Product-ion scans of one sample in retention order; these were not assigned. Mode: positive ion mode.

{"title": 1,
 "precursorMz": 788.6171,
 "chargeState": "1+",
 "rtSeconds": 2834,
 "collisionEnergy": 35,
 "masses": [731.5030,732.5428,603.5432,524.3588,506.1169,504.1942,771.0204,629.5538,532.2048,605.3930],
 "heights": [100,96,95,82,69,69,39,36,35,30]}

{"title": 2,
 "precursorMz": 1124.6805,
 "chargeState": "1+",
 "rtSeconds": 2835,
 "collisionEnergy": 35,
 "masses": [1066.6030,1065.7407,1106.5925,1105.5642,995.5647,1038.5947,1067.6002,994.6945,864.4244,1096.6483],
 "heights": [100,56,29,9,7,6,6,4,4,3]}

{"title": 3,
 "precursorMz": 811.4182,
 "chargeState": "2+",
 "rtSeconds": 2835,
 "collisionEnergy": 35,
 "masses": [736.5145,680.4988,679.7581,1164.5220,666.5093,737.4493,665.7928,788.0851,1165.4556,723.0348],
 "heights": [100,43,41,21,16,15,14,14,14,13]}

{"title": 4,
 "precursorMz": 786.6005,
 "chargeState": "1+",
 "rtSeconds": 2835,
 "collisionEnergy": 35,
 "masses": [603.4941,645.4109,767.7905,506.2937,524.3568,644.3195,502.4144,443.3055,507.1384,449.3431],
 "heights": [100,80,75,74,60,43,41,40,36,25]}

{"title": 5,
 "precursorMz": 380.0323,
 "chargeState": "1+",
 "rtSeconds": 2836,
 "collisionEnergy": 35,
 "masses": [311.9398,311.1403,310.1462],
 "heights": [100,30,9]}

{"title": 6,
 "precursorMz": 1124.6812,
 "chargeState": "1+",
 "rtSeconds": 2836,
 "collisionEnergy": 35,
 "masses": [1066.5903,1065.6528,1106.5889,1105.6897,1067.6409,995.6093,1038.5811,994.7128,1096.5828,864.3636],
 "heights": [100,34,26,8,8,8,7,4,4,4]}

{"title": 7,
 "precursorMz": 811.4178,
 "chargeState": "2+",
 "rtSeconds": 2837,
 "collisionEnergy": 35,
 "masses": [736.5629,680.0585,1164.4407,737.4518,722.5744,1165.5552,666.4256,1221.4534,787.7369,788.5850],
 "heights": [100,73,22,20,19,15,14,13,11,11]}

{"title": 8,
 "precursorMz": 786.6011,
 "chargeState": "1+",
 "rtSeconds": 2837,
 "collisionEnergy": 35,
 "masses": [645.5350,644.6242,524.2825,502.4332,525.5185,506.5682,768.3631,388.3040,477.0894,743.3821],
 "heights": [100,81,75,66,64,53,32,29,27,27]}

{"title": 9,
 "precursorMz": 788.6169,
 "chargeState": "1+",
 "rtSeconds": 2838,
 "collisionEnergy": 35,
 "masses": [603.2768,771.6499,732.2391,525.6937,478.1391,708.5632,265.2931,506.7141,524.4743,504.3171],
 "heights": [100,54,44,38,36,30,23,22,22,21]}

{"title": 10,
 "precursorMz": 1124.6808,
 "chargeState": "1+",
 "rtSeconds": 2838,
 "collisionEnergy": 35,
 "masses": [1066.5269,1065.5092,1106.5402,1105.5486,995.5565,994.5137,1038.5911,1037.5615,1067.5741,863.3927],
 "heights": [100,88,26,20,8,7,6,5,5,4]}

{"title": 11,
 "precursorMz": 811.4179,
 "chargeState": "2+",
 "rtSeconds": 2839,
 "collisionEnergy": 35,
 "masses": [736.5328,680.4240,679.7813,666.1237,1164.4231,737.5378,788.1185,723.1757,1165.4326,1065.4304],
 "heights": [100,51,34,24,22,19,17,14,13,11]}

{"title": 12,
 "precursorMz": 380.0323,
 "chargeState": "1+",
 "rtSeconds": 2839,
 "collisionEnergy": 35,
 "masses": [311.9867,311.1708,310.1125],
 "heights": [100,38,10]}

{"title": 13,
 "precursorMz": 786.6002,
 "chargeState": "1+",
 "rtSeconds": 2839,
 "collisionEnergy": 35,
 "masses": [524.6011,506.2220,502.0241,768.2998,496.7334,645.5473,602.4563,558.9176,447.0599,449.7587],
 "heights": [100,94,81,65,51,47,35,34,33,25]}

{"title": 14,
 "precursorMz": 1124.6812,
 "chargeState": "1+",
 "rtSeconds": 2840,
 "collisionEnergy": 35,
 "masses": [1066.5083,1065.5088,1106.5896,995.5356,1038.5962,1105.5659,1067.5364,864.3655,994.5793,1096.5957],
 "heights": [100,30,26,7,7,6,5,4,4,3]}

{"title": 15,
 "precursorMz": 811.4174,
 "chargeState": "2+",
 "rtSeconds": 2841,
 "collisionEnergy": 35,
 "masses": [736.5833,680.0672,737.4816,1164.5146,788.0516,1165.5098,666.4979,723.0015,1221.4773,665.7842],
 "heights": [100,68,18,17,17,16,15,13,11,10]}

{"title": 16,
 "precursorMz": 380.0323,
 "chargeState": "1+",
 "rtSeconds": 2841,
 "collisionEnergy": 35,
 "masses": [311.9314,310.9803,309.9815],
 "heights": [100,36,10]}

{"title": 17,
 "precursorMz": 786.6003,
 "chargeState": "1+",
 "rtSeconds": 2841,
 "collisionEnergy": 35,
 "masses": [524.2952,506.5897,354.3597,644.6224,767.2440,601.6188,502.3901,750.2572,501.3865,754.4307],
 "heights": [100,64,57,50,47,38,37,35,32,30]}

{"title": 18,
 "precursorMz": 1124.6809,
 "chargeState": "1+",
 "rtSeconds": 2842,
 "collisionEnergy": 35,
 "masses": [1065.5652,1066.5488,1106.5896,1105.5713,994.5559,995.5941,1038.6243,1037.5924,1067.4717,863.5612],
 "heights": [100,89,26,23,9,7,6,6,5,4]}

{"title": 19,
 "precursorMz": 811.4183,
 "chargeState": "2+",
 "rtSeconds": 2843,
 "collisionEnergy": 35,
 "masses": [736.5392,679.7916,680.4855,666.0800,737.3870,788.1044,1164.4735,722.5809,1165.4857,1065.3750],
 "heights": [100,48,47,24,22,22,21,20,17,12]}

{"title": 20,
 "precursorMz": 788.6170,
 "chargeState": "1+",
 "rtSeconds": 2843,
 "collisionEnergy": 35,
 "masses": [770.4410,506.4162,603.3900,524.2549,504.3076,491.4548,503.4865,507.4517,732.5808,478.6757],
 "heights": [100,77,57,56,52,51,38,25,23,21]}

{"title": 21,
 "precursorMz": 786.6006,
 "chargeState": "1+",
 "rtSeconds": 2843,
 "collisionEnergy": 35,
 "masses": [502.1821,524.5056,507.5458,506.4937,503.2003,645.4161,523.5568,602.4777,644.7885,603.4862],
 "heights": [100,95,72,68,68,56,53,47,41,40]}

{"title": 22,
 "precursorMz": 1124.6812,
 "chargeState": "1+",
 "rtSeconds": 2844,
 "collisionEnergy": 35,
 "masses": [1066.5570,1065.5732,1106.5935,1105.6399,995.5269,1067.6895,1038.5657,994.4811,864.4215,1096.5834],
 "heights": [100,39,24,13,9,8,5,5,4,3]}

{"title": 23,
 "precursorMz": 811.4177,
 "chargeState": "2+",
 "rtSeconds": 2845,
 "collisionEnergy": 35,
 "masses": [736.5672,680.4628,679.8076,666.0850,1164.4701,722.6763,737.4464,1165.4769,1221.4855,787.8821],
 "heights": [100,39,37,22,19,18,16,14,12,10]}

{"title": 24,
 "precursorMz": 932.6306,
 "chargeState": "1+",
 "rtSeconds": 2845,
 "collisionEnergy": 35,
 "masses": [573.3436,653.3891,590.6493,591.6546,875.3138,586.4308,681.0822,830.1526,313.2956,432.7226],
 "heights": [100,51,30,29,25,24,23,21,18,16]}

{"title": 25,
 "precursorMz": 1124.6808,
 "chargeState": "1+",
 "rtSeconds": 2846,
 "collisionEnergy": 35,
 "masses": [1066.5504,1065.5454,1106.5659,1105.5454,995.5719,1038.6384,1067.6346,994.4971,1096.6033,1037.6313],
 "heights": [100,67,28,14,8,7,6,6,4,4]}

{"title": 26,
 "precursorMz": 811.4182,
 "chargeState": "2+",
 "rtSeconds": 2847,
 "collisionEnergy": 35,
 "masses": [736.6259,680.4379,679.7609,666.0516,737.4499,788.1022,1164.4360,1165.4769,723.0626,1222.4868],
 "heights": [100,54,30,24,20,19,16,15,11,9]}

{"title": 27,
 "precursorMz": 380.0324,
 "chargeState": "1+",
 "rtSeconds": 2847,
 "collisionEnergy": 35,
 "masses": [311.9561,311.0644,310.0616],
 "heights": [100,28,9]}

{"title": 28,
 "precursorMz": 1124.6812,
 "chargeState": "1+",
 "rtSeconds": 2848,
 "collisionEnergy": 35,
 "masses": [1066.5808,1065.5774,1106.6163,1105.5693,995.5323,994.5073,1038.6033,1067.6697,1037.6373,864.4473],
 "heights": [100,78,25,17,8,7,6,6,5,4]}

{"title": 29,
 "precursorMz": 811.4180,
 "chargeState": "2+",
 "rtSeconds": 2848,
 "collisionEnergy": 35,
 "masses": [736.5626,680.0542,666.0956,737.4017,722.6631,1165.5090,1164.4800,788.4650,681.0252,1222.3966],
 "heights": [100,74,24,21,20,18,18,17,14,10]}

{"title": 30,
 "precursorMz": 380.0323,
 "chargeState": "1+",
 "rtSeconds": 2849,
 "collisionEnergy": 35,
 "masses": [311.9315,311.1107,310.1028],
 "heights": [100,35,11]}

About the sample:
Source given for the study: Spinacia oleracea
Acquired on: LTQ-FT (Thermo Fisher Scientific)
Sample: treatment: no film; organism: Spinacia oleracea; cultivar: Wasesaradaakari; tissue: leaf
